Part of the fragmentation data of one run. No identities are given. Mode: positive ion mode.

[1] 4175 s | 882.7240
-----
865.9681 Th / 100
864.8572 Th / 44
847.9177 Th / 8
839.9088 Th / 16
839.0020 Th / 6
824.8234 Th / 12
823.7305 Th / 17
822.7708 Th / 12
798.7562 Th / 5
797.8311 Th / 14
741.8491 Th / 58
626.5671 Th / 10
623.5906 Th / 5
613.6531 Th / 6
611.6108 Th / 6
609.7766 Th / 11
600.4791 Th / 5
599.7231 Th / 6
597.6777 Th / 10
585.6041 Th / 8
577.6066 Th / 5
575.7507 Th / 6
563.6935 Th / 56
561.6345 Th / 33
537.5769 Th / 36
535.6307 Th / 19
504.5247 Th / 5
285.3011 Th / 5
-----

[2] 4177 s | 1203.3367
-----
1187.0405 Th / 13
1171.4437 Th / 10
652.9667 Th / 8
652.0544 Th / 10
505.2354 Th / 26
504.1954 Th / 21
503.2346 Th / 31
431.1789 Th / 39
430.2218 Th / 53
429.1240 Th / 100
415.0861 Th / 9
359.0012 Th / 7
357.1562 Th / 17
356.1576 Th / 27
355.0632 Th / 53
343.0854 Th / 11
342.0750 Th / 12
341.0590 Th / 27
327.1771 Th / 11
325.9840 Th / 7
325.0481 Th / 14
299.1048 Th / 6
295.1647 Th / 6
285.0237 Th / 7
283.0908 Th / 6
282.1051 Th / 15
281.1104 Th / 54
267.1294 Th / 8
-----

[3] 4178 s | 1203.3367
-----
1186.3596 Th / 8
1185.3140 Th / 14
651.9313 Th / 29
651.0060 Th / 13
598.3973 Th / 6
504.1473 Th / 32
503.1795 Th / 42
430.2015 Th / 75
429.0878 Th / 100
416.0450 Th / 4
415.1652 Th / 8
370.1118 Th / 5
359.9290 Th / 5
358.9622 Th / 10
356.0710 Th / 36
355.0372 Th / 86
342.0187 Th / 19
341.0274 Th / 52
326.9502 Th / 7
326.0321 Th / 7
324.9754 Th / 12
299.9948 Th / 8
298.9910 Th / 9
285.0264 Th / 5
282.0739 Th / 7
281.0440 Th / 51
267.0550 Th / 13
264.9917 Th / 5
-----

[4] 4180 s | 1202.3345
-----
1185.2308 Th / 10
1184.1428 Th / 8
1171.9921 Th / 2
1168.8276 Th / 3
1143.9728 Th / 3
839.0219 Th / 3
650.7791 Th / 46
575.4561 Th / 6
552.6617 Th / 8
503.1202 Th / 35
429.0885 Th / 100
415.1711 Th / 8
369.2419 Th / 6
359.0108 Th / 14
355.1253 Th / 60
344.9165 Th / 3
342.0134 Th / 3
340.9938 Th / 36
326.9494 Th / 4
325.0034 Th / 17
299.0411 Th / 16
295.1081 Th / 6
284.9622 Th / 5
281.0197 Th / 39
268.9713 Th / 3
267.0047 Th / 10
265.0612 Th / 5
250.9550 Th / 4
-----

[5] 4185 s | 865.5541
-----
856.3638 Th / 1
848.2717 Th / 15
846.9723 Th / 3
807.6545 Th / 11
806.7340 Th / 28
805.7325 Th / 46
804.8424 Th / 5
780.7479 Th / 2
682.7914 Th / 3
681.6973 Th / 6
636.7567 Th / 1
608.7111 Th / 1
552.7335 Th / 6
508.6812 Th / 1
491.5820 Th / 100
490.7553 Th / 6
473.5555 Th / 78
471.8162 Th / 1
361.4100 Th / 2
347.3895 Th / 2
340.0080 Th / 16
319.3958 Th / 2
305.3625 Th / 2
291.3295 Th / 1
277.2572 Th / 1
184.0884 Th / 2
-----

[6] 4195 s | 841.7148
-----
823.8611 Th / 34
823.1463 Th / 2
811.8590 Th / 1
783.8270 Th / 19
782.7479 Th / 12
781.7026 Th / 6
767.9709 Th / 1
756.7197 Th / 2
658.7070 Th / 1
585.7180 Th / 2
184.0442 Th / 100
-----

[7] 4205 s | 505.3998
-----
497.0222 Th / 7
495.9042 Th / 6
488.3741 Th / 28
487.4757 Th / 100
476.9506 Th / 5
469.7000 Th / 8
463.5289 Th / 4
461.2660 Th / 3
459.4918 Th / 10
449.5050 Th / 6
447.4193 Th / 5
445.5046 Th / 10
435.7113 Th / 4
427.0505 Th / 4
408.4316 Th / 5
379.2460 Th / 4
352.6906 Th / 4
323.3705 Th / 3
321.3546 Th / 4
299.2047 Th / 4
283.1175 Th / 6
277.3434 Th / 4
253.2847 Th / 3
223.1476 Th / 4
209.1344 Th / 5
151.0768 Th / 8
139.1234 Th / 4
123.0181 Th / 6
-----

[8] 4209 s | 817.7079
-----
799.8322 Th / 25
798.9089 Th / 2
186.0098 Th / 7
185.0209 Th / 22
184.0144 Th / 100
-----

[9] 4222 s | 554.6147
-----
535.8673 Th / 100
297.5482 Th / 34
296.5430 Th / 27
-----

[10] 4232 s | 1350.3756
-----
1334.4053 Th / 7
1318.0114 Th / 4
1291.4922 Th / 5
1277.3929 Th / 4
1096.0693 Th / 3
577.1892 Th / 4
504.2568 Th / 19
503.2217 Th / 45
430.0938 Th / 39
429.0913 Th / 100
416.0999 Th / 5
415.0962 Th / 9
401.1065 Th / 3
369.1628 Th / 5
360.0896 Th / 4
359.0091 Th / 9
356.1534 Th / 34
355.0182 Th / 98
345.0959 Th / 3
342.0518 Th / 14
341.0188 Th / 50
327.0413 Th / 6
326.0594 Th / 4
324.9686 Th / 16
299.0812 Th / 6
295.2425 Th / 3
282.0735 Th / 5
281.0713 Th / 15
-----

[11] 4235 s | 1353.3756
-----
1336.4912 Th / 12
1335.8757 Th / 17
1334.8053 Th / 11
727.1316 Th / 16
506.1543 Th / 14
505.1499 Th / 28
504.2648 Th / 41
503.2397 Th / 29
432.1133 Th / 28
431.1861 Th / 35
430.2106 Th / 79
429.1236 Th / 100
415.0963 Th / 17
359.1087 Th / 19
358.2673 Th / 10
357.1420 Th / 60
356.1201 Th / 59
355.1467 Th / 86
343.0312 Th / 19
342.1152 Th / 30
341.0384 Th / 30
328.0096 Th / 13
326.9935 Th / 14
325.0395 Th / 28
299.0150 Th / 12
283.0594 Th / 15
282.1301 Th / 13
281.0768 Th / 19
-----

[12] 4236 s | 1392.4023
-----
1376.2666 Th / 32
1375.3928 Th / 100
1355.2222 Th / 22
1350.2427 Th / 19
1340.4742 Th / 18
1335.3263 Th / 48
1334.2189 Th / 49
1333.2775 Th / 30
1332.3986 Th / 20
1319.1384 Th / 29
1299.4775 Th / 16
1279.3037 Th / 21
1235.2241 Th / 26
1223.2581 Th / 25
1221.0427 Th / 19
1199.0266 Th / 28
1164.9685 Th / 21
1141.5735 Th / 28
1137.8755 Th / 29
1131.2068 Th / 26
1108.3308 Th / 31
1040.9963 Th / 43
935.0651 Th / 26
841.7584 Th / 24
837.9313 Th / 20
790.9247 Th / 38
785.7406 Th / 36
341.1690 Th / 24
-----

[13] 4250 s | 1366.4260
-----
1349.6107 Th / 31
1348.4541 Th / 53
1308.5381 Th / 21
1306.3429 Th / 66
1304.4484 Th / 22
1295.8914 Th / 16
1258.4728 Th / 22
1252.5350 Th / 15
1234.0632 Th / 16
1215.0970 Th / 16
1192.2462 Th / 31
1178.1266 Th / 35
1139.3685 Th / 18
1138.3367 Th / 23
1107.2098 Th / 17
1029.7871 Th / 21
878.0238 Th / 22
814.9072 Th / 17
813.9816 Th / 24
788.7163 Th / 19
739.7308 Th / 61
730.6793 Th / 27
728.7188 Th / 26
443.1269 Th / 24
431.3469 Th / 24
371.2605 Th / 35
369.2086 Th / 100
295.1244 Th / 44
-----

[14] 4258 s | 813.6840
-----
795.8660 Th / 30
794.9753 Th / 4
778.0548 Th / 1
771.9467 Th / 2
755.7866 Th / 4
754.7860 Th / 5
753.7883 Th / 7
753.1597 Th / 1
568.7025 Th / 2
567.6936 Th / 2
566.8361 Th / 2
554.6348 Th / 4
553.6312 Th / 8
552.6882 Th / 5
540.6470 Th / 6
539.6108 Th / 15
538.7009 Th / 10
537.7180 Th / 3
526.6837 Th / 2
525.5585 Th / 3
524.7059 Th / 2
184.8569 Th / 3
184.0467 Th / 100
-----

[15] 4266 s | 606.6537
-----
606.6558 Th / 100
354.3741 Th / 1
298.3112 Th / 1
-----

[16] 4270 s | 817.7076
-----
800.8124 Th / 1
799.8821 Th / 22
799.2617 Th / 4
581.8049 Th / 2
185.9705 Th / 7
185.0202 Th / 20
184.0148 Th / 100
-----

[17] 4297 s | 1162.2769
-----
582.7094 Th / 49
581.7595 Th / 100
580.8279 Th / 52
563.8191 Th / 1
-----

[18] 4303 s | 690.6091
-----
407.1842 Th / 2
370.0992 Th / 2
368.3879 Th / 9
354.3683 Th / 3
345.2794 Th / 2
340.3575 Th / 100
312.3262 Th / 56
302.1558 Th / 2
284.2955 Th / 5
243.9974 Th / 2
198.8345 Th / 3
184.0738 Th / 12
124.8452 Th / 2
122.0323 Th / 2
109.1012 Th / 4
97.1007 Th / 4
95.0858 Th / 3
-----

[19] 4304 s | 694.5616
-----
694.5624 Th / 60
520.3868 Th / 3
492.9362 Th / 2
370.3565 Th / 4
369.3513 Th / 5
352.3897 Th / 3
338.3768 Th / 3
326.2178 Th / 42
325.2143 Th / 100
311.2927 Th / 4
309.2767 Th / 3
292.8679 Th / 2
259.8842 Th / 3
220.2392 Th / 3
205.1880 Th / 2
204.1801 Th / 3
193.1622 Th / 3
184.0744 Th / 3
179.9587 Th / 2
161.1326 Th / 5
151.8579 Th / 2
147.1173 Th / 6
139.9754 Th / 2
121.1020 Th / 3
95.0852 Th / 4
-----

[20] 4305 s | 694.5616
-----
677.7554 Th / 92
676.8286 Th / 35
676.0635 Th / 13
658.8488 Th / 2
651.3367 Th / 2
638.7623 Th / 2
634.6177 Th / 3
606.7731 Th / 4
592.6688 Th / 3
485.4692 Th / 3
426.4545 Th / 2
372.4467 Th / 3
371.3629 Th / 4
370.4417 Th / 6
369.6645 Th / 2
358.3814 Th / 2
356.4159 Th / 7
352.3277 Th / 2
338.4089 Th / 2
337.2808 Th / 2
328.2637 Th / 4
327.3681 Th / 4
326.1972 Th / 45
325.1918 Th / 100
301.3202 Th / 3
300.3670 Th / 3
231.1739 Th / 2
153.0435 Th / 4
-----

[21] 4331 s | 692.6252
-----
503.3174 Th / 10
483.8846 Th / 10
384.4252 Th / 14
375.0733 Th / 11
373.4310 Th / 11
356.3883 Th / 35
348.3731 Th / 9
338.3810 Th / 10
320.0598 Th / 10
303.7689 Th / 9
300.3224 Th / 14
253.1893 Th / 9
184.0737 Th / 100
157.8290 Th / 9
134.8779 Th / 9
130.0761 Th / 9
116.9314 Th / 10
100.9007 Th / 9
-----

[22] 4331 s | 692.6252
-----
675.7711 Th / 100
674.7266 Th / 25
660.9362 Th / 3
657.9139 Th / 2
656.3151 Th / 1
648.0471 Th / 1
646.9426 Th / 3
634.6802 Th / 3
632.6570 Th / 2
623.0613 Th / 1
618.2993 Th / 1
562.7210 Th / 2
466.8364 Th / 1
410.4456 Th / 2
380.4227 Th / 2
371.4485 Th / 32
370.3902 Th / 53
369.4420 Th / 22
368.7365 Th / 2
357.3940 Th / 1
356.4306 Th / 12
354.4015 Th / 1
339.4007 Th / 2
338.4212 Th / 2
325.3609 Th / 2
183.9480 Th / 5
169.1503 Th / 2
161.0392 Th / 1
-----

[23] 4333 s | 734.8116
-----
717.8868 Th / 100
716.9518 Th / 20
716.0103 Th / 1
715.2656 Th / 1
536.8239 Th / 2
370.4475 Th / 5
225.1525 Th / 1
223.1319 Th / 1
211.2640 Th / 2
209.2550 Th / 1
195.2010 Th / 1
184.9513 Th / 1
184.0218 Th / 17
183.1479 Th / 3
181.1645 Th / 2
169.0914 Th / 3
167.1346 Th / 2
155.1383 Th / 2
153.1436 Th / 2
141.1559 Th / 1
139.1405 Th / 2
-----

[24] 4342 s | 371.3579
-----
355.2190 Th / 38
353.3907 Th / 46
289.2852 Th / 62
288.3216 Th / 66
275.3375 Th / 36
274.3037 Th / 37
261.2550 Th / 52
260.2635 Th / 53
259.2471 Th / 100
258.3150 Th / 60
245.2418 Th / 62
244.2149 Th / 95
235.2005 Th / 43
234.2944 Th / 60
231.1779 Th / 30
230.2524 Th / 36
219.2331 Th / 31
217.1935 Th / 32
216.2361 Th / 35
205.1839 Th / 33
204.2379 Th / 48
190.1713 Th / 49
162.1912 Th / 57
161.1118 Th / 33
148.0931 Th / 40
147.1451 Th / 54
136.1260 Th / 34
135.1029 Th / 48
-----

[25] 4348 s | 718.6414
-----
669.0862 Th / 2
652.3435 Th / 2
577.5193 Th / 16
476.9903 Th / 1
450.2785 Th / 2
340.3577 Th / 100
298.9537 Th / 1
197.8855 Th / 1
184.0737 Th / 84
151.1501 Th / 2
145.9517 Th / 1
123.1178 Th / 3
109.1014 Th / 2
95.0853 Th / 2
-----

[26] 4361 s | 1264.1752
-----
1247.3350 Th / 26
1246.3868 Th / 100
1245.3372 Th / 9
1235.1396 Th / 13
1228.3499 Th / 15
1222.1086 Th / 13
1216.7947 Th / 16
1205.2041 Th / 14
1204.3698 Th / 36
1202.3730 Th / 10
1190.1815 Th / 10
1174.2683 Th / 11
1132.3767 Th / 11
1130.9827 Th / 12
1118.3534 Th / 11
1050.2502 Th / 14
1009.7597 Th / 13
965.9074 Th / 15
904.0572 Th / 10
778.6916 Th / 16
757.0403 Th / 28
682.7835 Th / 9
682.1342 Th / 10
652.9435 Th / 10
636.6988 Th / 8
574.1770 Th / 9
507.9313 Th / 21
272.1879 Th / 10
-----

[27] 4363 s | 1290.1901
-----
1273.2212 Th / 17
1272.5090 Th / 100
1254.5338 Th / 33
1225.1860 Th / 13
1218.4213 Th / 23
1216.3262 Th / 14
1202.4189 Th / 18
1162.0724 Th / 18
1090.8833 Th / 40
1090.0991 Th / 29
1082.0188 Th / 13
908.9200 Th / 24
907.9293 Th / 38
813.7906 Th / 18
726.5604 Th / 39
725.6216 Th / 24
707.6407 Th / 12
701.7106 Th / 13
680.9843 Th / 13
679.8542 Th / 13
678.7625 Th / 15
669.2575 Th / 13
555.8245 Th / 26
544.4618 Th / 21
543.3704 Th / 25
503.4490 Th / 13
487.2100 Th / 67
349.3341 Th / 16
-----

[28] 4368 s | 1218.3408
-----
611.6818 Th / 11
610.6781 Th / 66
609.6750 Th / 100
608.6725 Th / 44
592.6686 Th / 2
591.6650 Th / 3
590.6617 Th / 1
353.3983 Th / 2
352.3951 Th / 3
297.3356 Th / 2
296.3319 Th / 3
-----

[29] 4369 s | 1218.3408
-----
610.7831 Th / 43
609.9031 Th / 100
609.0609 Th / 63
591.8746 Th / 1
-----

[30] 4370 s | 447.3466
-----
431.1310 Th / 3
430.2818 Th / 1
429.4180 Th / 3
307.1736 Th / 35
306.3668 Th / 1
289.0768 Th / 100
287.1357 Th / 2
166.9854 Th / 2
148.9433 Th / 7
141.0133 Th / 75
99.0481 Th / 17
85.0511 Th / 23
83.0657 Th / 2
-----

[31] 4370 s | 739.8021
-----
609.6744 Th / 14
608.6711 Th / 100
590.6608 Th / 1
352.3945 Th / 1
296.3320 Th / 1
132.1386 Th / 11
-----

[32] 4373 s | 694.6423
-----
687.2632 Th / 1
677.7983 Th / 34
676.7394 Th / 14
675.6031 Th / 2
658.8677 Th / 2
646.8799 Th / 1
638.5077 Th / 1
637.7435 Th / 2
636.5584 Th / 2
634.6003 Th / 2
624.8483 Th / 2
618.7283 Th / 3
597.6370 Th / 1
594.8949 Th / 1
590.8199 Th / 4
576.6228 Th / 2
571.5503 Th / 1
553.6936 Th / 1
471.1537 Th / 2
393.3846 Th / 2
371.3852 Th / 65
370.3918 Th / 100
369.3916 Th / 54
368.2733 Th / 4
327.3099 Th / 8
311.3454 Th / 1
282.3500 Th / 5
269.1970 Th / 1
-----

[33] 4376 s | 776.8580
-----
759.9257 Th / 100
759.3073 Th / 40
758.1156 Th / 6
757.0422 Th / 1
718.7958 Th / 1
652.6819 Th / 3
392.3116 Th / 7
390.3109 Th / 2
385.2903 Th / 3
370.3677 Th / 5
323.2525 Th / 1
267.1759 Th / 1
253.3208 Th / 1
239.2010 Th / 2
225.2839 Th / 1
223.2030 Th / 1
211.2100 Th / 1
209.1948 Th / 1
197.1974 Th / 3
195.1870 Th / 2
184.0145 Th / 5
183.1653 Th / 3
181.1048 Th / 2
169.0732 Th / 3
167.1248 Th / 2
155.0563 Th / 2
153.0711 Th / 2
141.0554 Th / 1
-----

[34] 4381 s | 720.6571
-----
703.7715 Th / 48
702.6416 Th / 16
688.5536 Th / 1
686.7321 Th / 1
685.9127 Th / 2
674.8303 Th / 3
662.6385 Th / 2
660.6246 Th / 2
641.6461 Th / 2
608.7478 Th / 5
605.7461 Th / 2
594.4935 Th / 1
591.6579 Th / 2
590.7132 Th / 10
589.8291 Th / 1
579.6487 Th / 3
562.5640 Th / 1
371.3486 Th / 61
370.3414 Th / 100
369.3760 Th / 45
356.3930 Th / 3
354.3338 Th / 1
353.3446 Th / 5
351.2841 Th / 5
203.1592 Th / 3
184.9521 Th / 1
183.9947 Th / 21
153.1412 Th / 1
-----

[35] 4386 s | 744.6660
-----
620.9261 Th / 3
603.5353 Th / 15
575.3339 Th / 3
548.1257 Th / 3
542.9903 Th / 2
511.3295 Th / 3
476.3267 Th / 3
459.1531 Th / 3
456.4987 Th / 3
385.8312 Th / 3
376.1441 Th / 6
375.1440 Th / 8
369.3538 Th / 3
189.1595 Th / 2
184.0737 Th / 100
161.8308 Th / 3
132.9806 Th / 2
119.0428 Th / 3
117.1149 Th / 3
109.0830 Th / 3
97.0719 Th / 2
93.0118 Th / 3
90.9571 Th / 3
-----

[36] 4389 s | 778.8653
-----
712.2444 Th / 3
655.6276 Th / 6
654.6162 Th / 100
435.6740 Th / 2
409.3001 Th / 5
408.2925 Th / 4
392.2932 Th / 3
389.3115 Th / 3
387.2877 Th / 9
299.2983 Th / 3
211.0929 Th / 2
184.0733 Th / 6
146.9818 Th / 11
118.9857 Th / 2
111.1166 Th / 3
101.8864 Th / 3
97.1013 Th / 5
92.0612 Th / 2
-----

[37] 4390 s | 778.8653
-----
763.2557 Th / 2
761.9354 Th / 100
761.2193 Th / 26
760.3054 Th / 11
743.7209 Th / 14
743.0353 Th / 3
735.5203 Th / 2
734.8350 Th / 2
720.9298 Th / 3
718.9651 Th / 2
655.7362 Th / 31
654.7173 Th / 65
637.7999 Th / 4
564.7330 Th / 2
535.6445 Th / 2
523.2026 Th / 2
521.6866 Th / 5
519.5472 Th / 3
507.5702 Th / 6
410.3749 Th / 2
409.3958 Th / 7
408.4225 Th / 4
407.3616 Th / 2
391.7834 Th / 1
390.3515 Th / 4
387.3908 Th / 2
183.1942 Th / 2
167.1613 Th / 1
-----

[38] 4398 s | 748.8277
-----
731.9513 Th / 13
730.8917 Th / 13
712.8645 Th / 1
690.6549 Th / 1
607.7406 Th / 4
510.6651 Th / 2
426.5148 Th / 1
385.3913 Th / 2
381.3634 Th / 6
364.3396 Th / 7
184.9301 Th / 2
184.0007 Th / 100
-----

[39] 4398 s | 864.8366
-----
844.1010 Th / 4
829.1718 Th / 4
670.7901 Th / 4
666.7360 Th / 4
665.3691 Th / 4
579.5293 Th / 4
565.5049 Th / 5
425.8398 Th / 3
342.1666 Th / 4
292.7603 Th / 4
290.0253 Th / 3
281.2361 Th / 4
268.2713 Th / 4
224.0602 Th / 4
184.0735 Th / 100
161.1559 Th / 3
112.9234 Th / 3
106.0876 Th / 4
-----

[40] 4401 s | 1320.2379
-----
1307.4576 Th / 14
1303.2218 Th / 17
1302.3977 Th / 53
1278.3582 Th / 7
1262.1479 Th / 7
1249.6843 Th / 5
1248.1382 Th / 4
1182.8116 Th / 18
1149.2886 Th / 9
1080.1152 Th / 20
1038.2842 Th / 13
976.7002 Th / 8
839.5079 Th / 9
737.7452 Th / 100
736.8312 Th / 25
733.7739 Th / 3
722.9289 Th / 6
709.7751 Th / 3
708.6401 Th / 8
696.9861 Th / 12
694.8081 Th / 14
693.8497 Th / 9
680.6616 Th / 11
655.4372 Th / 3
325.0970 Th / 9
-----

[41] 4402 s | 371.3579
-----
314.3485 Th / 26
289.3284 Th / 25
288.3171 Th / 56
274.3100 Th / 47
273.3165 Th / 24
261.2733 Th / 31
260.2778 Th / 72
259.2765 Th / 50
258.2543 Th / 54
245.2230 Th / 43
244.2526 Th / 100
243.2659 Th / 40
234.2544 Th / 42
230.2294 Th / 35
216.1997 Th / 45
215.1737 Th / 28
205.2235 Th / 26
204.1855 Th / 43
203.1974 Th / 30
190.1721 Th / 35
189.1507 Th / 26
176.1367 Th / 28
162.1211 Th / 28
161.1238 Th / 29
148.1007 Th / 29
147.1030 Th / 24
136.0976 Th / 24
135.0847 Th / 32
-----

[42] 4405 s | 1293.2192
-----
1277.3575 Th / 31
1276.4177 Th / 100
1252.2975 Th / 34
1248.3192 Th / 38
1244.4553 Th / 37
1231.0295 Th / 20
1222.0215 Th / 52
1220.2112 Th / 19
1211.5286 Th / 45
1200.2704 Th / 27
1169.1423 Th / 27
1123.8544 Th / 44
1113.1896 Th / 30
1110.0176 Th / 28
1100.9240 Th / 28
1061.3090 Th / 26
1041.8217 Th / 50
1040.7765 Th / 25
1039.8009 Th / 23
928.0201 Th / 53
857.9344 Th / 21
787.7437 Th / 29
736.1159 Th / 21
696.8536 Th / 26
695.6668 Th / 19
681.4655 Th / 25
680.7582 Th / 27
535.0761 Th / 23
-----

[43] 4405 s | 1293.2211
-----
1276.5160 Th / 17
1275.3789 Th / 100
1274.4657 Th / 26
1258.4938 Th / 15
1247.5615 Th / 18
1219.5541 Th / 9
1204.4781 Th / 13
1121.3739 Th / 19
1112.1194 Th / 20
1111.2040 Th / 23
1102.0101 Th / 20
1099.7283 Th / 16
1082.2260 Th / 12
1063.5765 Th / 11
1059.9778 Th / 17
1052.3038 Th / 11
1042.0818 Th / 43
993.2100 Th / 10
981.3611 Th / 13
953.9618 Th / 10
836.1478 Th / 14
787.6757 Th / 11
731.7386 Th / 11
687.7910 Th / 18
681.8199 Th / 12
680.7050 Th / 13
666.7884 Th / 11
533.4113 Th / 11
-----

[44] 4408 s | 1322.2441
-----
1305.3308 Th / 20
1304.3981 Th / 100
1303.6990 Th / 59
1264.5819 Th / 29
1262.4349 Th / 49
1261.1949 Th / 31
1260.4009 Th / 30
1245.9568 Th / 20
1244.5563 Th / 22
1234.2743 Th / 54
1204.2084 Th / 26
1202.2589 Th / 24
1069.5610 Th / 20
1060.2336 Th / 20
990.3305 Th / 20
964.3932 Th / 19
737.8608 Th / 23
736.7839 Th / 29
723.7504 Th / 61
722.8081 Th / 31
712.8617 Th / 18
711.6037 Th / 19
709.8016 Th / 28
707.5109 Th / 18
695.7188 Th / 54
694.7162 Th / 74
562.9057 Th / 35
356.0205 Th / 25
-----

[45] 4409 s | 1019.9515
-----
1002.1552 Th / 21
961.9305 Th / 6
960.6767 Th / 12
908.0238 Th / 6
811.7647 Th / 7
797.8575 Th / 5
757.8275 Th / 7
743.7507 Th / 13
737.7770 Th / 38
731.7768 Th / 23
723.8384 Th / 10
717.8354 Th / 8
703.7898 Th / 10
697.7521 Th / 16
691.9099 Th / 4
689.7535 Th / 13
677.8871 Th / 6
669.9288 Th / 4
663.8196 Th / 7
655.6226 Th / 7
651.7188 Th / 44
649.7434 Th / 15
637.9025 Th / 8
635.7766 Th / 5
623.9625 Th / 4
449.5259 Th / 5
369.3881 Th / 100
363.3677 Th / 5
-----

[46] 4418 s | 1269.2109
-----
1251.3734 Th / 100
1239.6362 Th / 15
1232.8993 Th / 9
1225.3392 Th / 10
1210.0439 Th / 12
1209.3024 Th / 30
1174.0355 Th / 8
1172.9578 Th / 9
1120.9124 Th / 11
1059.8722 Th / 10
1041.3942 Th / 12
1034.9430 Th / 12
1004.9728 Th / 10
1001.3052 Th / 9
981.1000 Th / 18
951.0354 Th / 9
875.6682 Th / 9
781.7791 Th / 9
761.5946 Th / 16
708.9713 Th / 19
698.9984 Th / 9
694.8011 Th / 10
680.8397 Th / 27
673.7637 Th / 12
666.7593 Th / 12
620.6814 Th / 12
604.5388 Th / 12
597.5070 Th / 20
-----

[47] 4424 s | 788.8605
-----
771.9434 Th / 19
770.8721 Th / 19
753.9728 Th / 6
753.1118 Th / 1
731.3397 Th / 1
729.5956 Th / 1
728.6650 Th / 2
647.7693 Th / 1
603.7372 Th / 1
552.6154 Th / 2
524.5054 Th / 1
523.5511 Th / 1
368.4142 Th / 1
185.0593 Th / 4
183.9871 Th / 100
-----

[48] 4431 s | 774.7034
-----
757.7673 Th / 33
756.9096 Th / 22
756.1552 Th / 9
739.7434 Th / 2
738.2088 Th / 1
728.0425 Th / 2
718.8418 Th / 2
716.6095 Th / 2
714.5525 Th / 3
633.7226 Th / 5
602.6003 Th / 2
528.3712 Th / 1
464.4132 Th / 2
448.5513 Th / 1
420.6506 Th / 1
390.4425 Th / 7
387.3245 Th / 1
385.2916 Th / 3
371.3806 Th / 52
370.3602 Th / 100
369.3549 Th / 49
355.3055 Th / 1
259.2668 Th / 2
258.2509 Th / 2
230.2813 Th / 2
189.1034 Th / 1
185.1055 Th / 2
184.0008 Th / 64
-----

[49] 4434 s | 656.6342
-----
648.1346 Th / 11
639.5350 Th / 93
638.5791 Th / 100
621.4625 Th / 9
620.4977 Th / 17
618.8833 Th / 36
612.7034 Th / 9
598.5279 Th / 11
596.6087 Th / 19
593.6713 Th / 10
581.8132 Th / 13
580.4569 Th / 16
579.7283 Th / 15
555.4649 Th / 8
551.6332 Th / 44
538.6022 Th / 10
527.1087 Th / 13
525.7785 Th / 31
525.0084 Th / 34
509.4288 Th / 10
495.5424 Th / 19
467.4378 Th / 38
450.4693 Th / 10
439.4359 Th / 82
413.3608 Th / 13
411.4678 Th / 19
383.3796 Th / 75
355.4141 Th / 15
-----

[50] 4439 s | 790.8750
-----
773.9529 Th / 100
772.8292 Th / 44
758.6361 Th / 4
757.4203 Th / 3
755.7055 Th / 6
748.7971 Th / 3
747.6342 Th / 6
732.7457 Th / 5
731.5796 Th / 5
730.8407 Th / 4
686.7394 Th / 2
666.8517 Th / 4
661.6428 Th / 3
660.6367 Th / 3
650.5944 Th / 3
649.7527 Th / 11
605.6476 Th / 20
591.4626 Th / 3
552.6648 Th / 4
535.7495 Th / 4
534.6768 Th / 8
519.6697 Th / 7
507.3665 Th / 4
409.4183 Th / 3
338.3875 Th / 4
328.4080 Th / 4
185.0365 Th / 9
183.9967 Th / 71
-----

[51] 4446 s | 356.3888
-----
328.8477 Th / 8
325.9435 Th / 16
320.3625 Th / 60
314.3335 Th / 91
312.1986 Th / 16
311.2797 Th / 23
302.3529 Th / 22
297.2772 Th / 14
296.2448 Th / 100
295.3644 Th / 65
284.9016 Th / 23
268.3246 Th / 58
264.1040 Th / 22
256.2690 Th / 10
254.2868 Th / 18
252.1971 Th / 16
233.1153 Th / 26
222.1667 Th / 11
219.2133 Th / 28
212.1873 Th / 11
205.1916 Th / 40
201.9693 Th / 50
181.0606 Th / 9
153.0973 Th / 38
126.0119 Th / 21
110.0257 Th / 17
107.0050 Th / 10
97.0903 Th / 75
-----

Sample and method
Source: Homo sapiens
Instrument: LTQ Orbitrap Velos
Study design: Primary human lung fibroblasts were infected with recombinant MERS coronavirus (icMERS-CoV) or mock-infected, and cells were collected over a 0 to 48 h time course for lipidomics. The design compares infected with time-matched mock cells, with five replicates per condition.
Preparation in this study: MPLEx chloroform/methanol extraction of cells; lipid (organic) phase dried and analysed by LC-MS/MS on an LTQ Orbitrap Velos, HSS T3 column, positive mode.
Sample: treatment: icMERS-CoV infection; method: lipidomics LC-MS/MS, positive mode, HSS T3, LTQ Orbitrap Velos; time: 24 h; material: primary lung fibroblasts
Study: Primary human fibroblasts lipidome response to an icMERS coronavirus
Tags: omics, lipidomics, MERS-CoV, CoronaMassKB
